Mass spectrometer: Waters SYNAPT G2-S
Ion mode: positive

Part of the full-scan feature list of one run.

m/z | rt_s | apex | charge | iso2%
441.292 | 608 | 3.4e2 | - | -
214.113 | 608 | 2.7e2 | - | -
190.096 | 608 | 2.4e2 | - | -
381.110 | 608 | 2.4e2 | - | -
280.192 | 608 | 2.3e2 | - | -
219.110 | 608 | 2.2e2 | - | -
259.917 | 608 | 1.6e2 | - | -
168.113 | 608 | 1.5e2 | - | -
385.235 | 612 | 1.1e3 | - | -
213.146 | 612 | 1.0e3 | - | -
354.286 | 612 | 6.1e2 | - | -
421.233 | 612 | 5.5e2 | - | -
250.180 | 612 | 4.6e2 | - | -
221.163 | 612 | 4.2e2 | - | -
280.097 | 612 | 3.0e2 | - | -
134.097 | 612 | 2.1e2 | - | -
331.223 | 612 | 1.9e2 | - | -
495.339 | 616 | 9.9e2 | - | -
634.877 | 616 | 6.2e2 | - | -
201.110 | 616 | 4.8e2 | - | -
471.367 | 616 | 3.9e2 | - | -
277.104 | 616 | 3.1e2 | - | -
166.134 | 616 | 3.0e2 | - | -
308.207 | 616 | 2.6e2 | - | -
122.925 | 616 | 2.2e2 | - | -
231.143 | 616 | 2.0e2 | - | -
148.113 | 620 | 4.9e2 | - | -
161.019 | 620 | 3.1e2 | - | -
123.941 | 620 | 1.9e2 | - | -
362.926 | 624 | 1.9e3 | 1 | -
313.162 | 624 | 4.6e2 | - | -
313.235 | 624 | 4.3e2 | - | -
349.272 | 624 | 4.2e2 | - | -
255.118 | 624 | 3.6e2 | - | -
178.134 | 624 | 3.4e2 | - | -
190.098 | 624 | 2.9e2 | - | -
333.333 | 624 | 2.5e2 | - | -
257.101 | 624 | 2.5e2 | - | -
323.148 | 624 | 2.0e2 | - | -
302.143 | 624 | 1.9e2 | - | -
155.119 | 624 | 1.6e2 | - | -
153.068 | 624 | 1.4e2 | - | -
685.206 | 624 | 1.4e2 | - | -
524.360 | 628 | 1.9e3 | 2 | -
257.136 | 628 | 1.5e3 | - | -
162.103 | 628 | 9.2e2 | - | -
285.202 | 628 | 6.0e2 | - | -
144.081 | 628 | 5.5e2 | - | -
336.130 | 628 | 4.5e2 | - | -
262.113 | 628 | 3.4e2 | - | -
133.077 | 628 | 3.1e2 | - | -
165.103 | 628 | 3.0e2 | - | -
135.092 | 628 | 2.8e2 | - | -
336.840 | 628 | 2.8e2 | - | -
227.954 | 628 | 2.3e2 | - | -
263.199 | 628 | 2.3e2 | - | -
180.102 | 628 | 2.2e2 | - | -
295.188 | 628 | 2.0e2 | - | -
167.093 | 628 | 1.9e2 | - | -
327.176 | 628 | 1.9e2 | - | -
166.122 | 628 | 1.8e2 | - | -
342.870 | 628 | 1.7e2 | - | -
493.346 | 628 | 1.4e2 | - | -
179.128 | 628 | 1.4e2 | - | -
261.147 | 631 | 4.2e2 | - | -
149.108 | 631 | 4.1e2 | - | -
249.146 | 631 | 4.0e2 | - | -
207.099 | 631 | 3.9e2 | - | -
259.152 | 631 | 3.7e2 | - | -
106.952 | 631 | 3.4e2 | - | -
309.168 | 631 | 2.6e2 | - | -
611.182 | 631 | 2.6e2 | - | -
356.285 | 631 | 2.4e2 | - | -
136.076 | 631 | 2.3e2 | - | -
184.112 | 631 | 2.0e2 | - | -
430.913 | 636 | 1.7e3 | - | -
182.190 | 636 | 2.5e2 | - | -
556.855 | 636 | 2.3e2 | - | -
718.835 | 636 | 2.2e2 | - | -
249.109 | 636 | 2.2e2 | - | -
150.977 | 636 | 1.8e2 | - | -
100.076 | 636 | 1.8e2 | - | -
221.079 | 636 | 1.7e2 | - | -
342.269 | 636 | 1.6e2 | - | -
271.151 | 639 | 9.7e2 | - | -
702.863 | 639 | 4.2e2 | - | -
624.844 | 639 | 4.0e2 | - | -
250.175 | 639 | 2.5e2 | - | -
258.899 | 639 | 2.4e2 | - | -
152.083 | 639 | 2.4e2 | - | -
158.156 | 639 | 2.0e2 | - | -
261.110 | 644 | 1.6e3 | - | -
157.084 | 644 | 7.1e2 | - | -
307.188 | 644 | 4.0e2 | - | -
289.176 | 644 | 3.2e2 | - | -
217.082 | 644 | 2.9e2 | - | -
290.074 | 644 | 2.6e2 | - | -
165.138 | 644 | 2.6e2 | - | -
293.211 | 644 | 2.6e2 | - | -
269.135 | 644 | 1.7e2 | - | -
